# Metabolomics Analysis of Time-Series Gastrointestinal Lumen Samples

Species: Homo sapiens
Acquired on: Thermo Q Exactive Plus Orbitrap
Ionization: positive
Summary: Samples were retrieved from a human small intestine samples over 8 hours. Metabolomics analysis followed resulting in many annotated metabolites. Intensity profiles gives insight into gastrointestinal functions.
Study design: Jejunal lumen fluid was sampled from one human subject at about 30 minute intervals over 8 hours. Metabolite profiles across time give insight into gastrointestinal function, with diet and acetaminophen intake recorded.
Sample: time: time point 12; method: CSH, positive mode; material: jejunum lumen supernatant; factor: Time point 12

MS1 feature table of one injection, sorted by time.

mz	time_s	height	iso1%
628.2534	26	1.3e5	-
135.1021	27	7.0e5	-
579.3535	27	6.9e5	37
577.3376	27	6.7e5	27
494.2960	27	4.5e5	-
595.3486	27	3.9e5	39
215.1261	27	3.8e5	-
301.1539	27	3.7e5	-
575.3217	27	3.2e5	-
352.2337	27	3.1e5	-
591.3171	27	3.0e5	46
301.1639	27	2.6e5	-
120.0812	27	2.3e5	-
285.1112	27	2.3e5	-
331.1649	27	2.2e5	-
133.3294	27	2.0e5	-
611.3432	27	1.9e5	-
354.1022	27	1.8e5	-
341.1590	27	1.8e5	-
475.3272	27	1.8e5	-
278.1974	27	1.7e5	-
565.3374	27	1.7e5	-
561.3604	27	1.7e5	-
364.2236	27	1.6e5	-
167.0135	27	1.5e5	-
491.2296	27	1.5e5	-
413.2019	27	1.5e5	-
166.1233	27	1.5e5	-
295.1169	27	1.5e5	-
324.2275	27	1.4e5	-
310.2118	27	1.3e5	-
407.1652	27	1.3e5	-
172.1339	27	9.1e5	-
279.1716	27	8.6e5	31
453.3457	27	8.2e5	29
235.1814	27	7.9e5	-
563.3586	27	6.8e5	38
181.0728	27	6.8e5	-
214.1015	27	6.1e5	-
207.0596	27	6.1e5	-
561.3395	27	4.7e5	31
490.2659	27	4.5e5	-
593.3330	27	4.4e5	35
193.1444	27	4.4e5	-
292.2129	27	4.1e5	-
581.3688	27	4.0e5	31
211.1449	27	3.8e5	-
217.1553	27	3.4e5	-
239.1189	27	3.2e5	24
452.2424	27	3.2e5	-
565.3736	27	3.2e5	-
230.1761	27	3.1e5	-
340.2609	27	3.0e5	-
197.1292	27	2.9e5	-
309.1816	27	2.8e5	-
226.0543	27	2.8e5	-
288.1819	27	2.8e5	-
597.3635	27	2.4e5	-
203.1397	27	2.4e5	-
170.1182	27	2.4e5	-
559.3271	27	2.3e5	-
609.3285	27	2.2e5	-
568.2968	27	2.2e5	-
475.2932	27	2.2e5	-
122.0969	27	2.1e5	-
573.3072	27	1.9e5	-
145.0767	27	1.8e5	-
511.2910	27	1.8e5	-
388.2558	27	1.7e5	-
567.3503	27	1.7e5	-
209.1656	27	1.7e5	-
294.1920	27	1.6e5	-
290.1976	27	1.5e5	-
302.1976	27	1.4e5	-
316.2245	27	1.4e5	-
247.1663	27	1.4e5	-
272.1507	27	1.4e5	-
153.0916	27	1.4e5	-
228.1605	27	1.3e5	-
316.2133	27	1.2e5	-
169.1230	28	9.9e5	-
310.2025	28	8.8e5	22
151.1124	28	6.2e5	-
544.2704	28	5.9e5	-
270.2188	28	4.3e5	-
515.3183	28	3.6e5	-
264.1819	28	3.6e5	-
245.1869	28	3.5e5	-
215.1397	28	3.5e5	-
259.2027	28	3.4e5	-
301.1197	28	3.3e5	-
183.1024	28	3.0e5	-
167.1073	28	2.8e5	-
133.1017	28	2.7e5	-
330.2289	28	2.6e5	-
319.1299	28	2.6e5	-
246.1710	28	2.5e5	-
186.1496	28	2.4e5	-
154.1232	28	2.3e5	-
169.0865	28	2.2e5	-
